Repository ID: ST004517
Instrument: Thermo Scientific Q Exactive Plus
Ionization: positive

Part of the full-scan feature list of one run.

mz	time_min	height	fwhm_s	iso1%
177.123	0.77	1.5e6	6	-
234.108	0.77	1.4e6	4	-
243.134	0.77	1.4e6	3	-
419.177	0.77	1.3e6	3	-
136.590	0.77	1.3e6	6	-
258.109	0.77	1.2e6	4	-
432.171	0.78	4.9e6	4	-
177.087	0.78	4.8e6	3	-
346.161	0.78	4.8e6	2	-
113.071	0.78	4.7e6	3	-
266.123	0.78	4.1e6	3	-
476.161	0.78	4.0e6	3	18
357.224	0.78	3.5e6	3	-
178.071	0.78	3.5e6	4	-
220.082	0.78	3.2e6	6	-
86.060	0.78	3.1e6	5	-
262.103	0.78	2.9e6	4	-
179.116	0.78	2.9e6	3	-
274.151	0.78	2.7e6	2	-
383.129	0.78	2.2e6	3	-
143.081	0.78	2.0e6	3	-
475.176	0.78	1.9e6	3	-
365.105	0.78	1.6e6	2	-
149.058	0.78	1.5e6	2	-
489.229	0.78	1.5e6	3	-
242.113	0.78	1.5e6	5	-
101.071	0.78	1.4e6	3	-
489.192	0.78	1.2e6	3	-
248.113	0.78	1.1e6	8	-
380.166	0.78	9.7e5	3	-
248.124	0.78	9.5e5	4	-
189.087	0.78	9.3e5	5	-
270.119	0.78	8.6e5	3	-
415.181	0.78	7.3e5	4	-
296.098	0.78	6.7e5	3	-
156.042	0.78	6.1e5	5	-
276.119	0.79	5.0e6	3	-
129.066	0.79	4.6e6	3	-
221.113	0.79	3.9e6	2	-
187.071	0.79	3.9e6	3	-
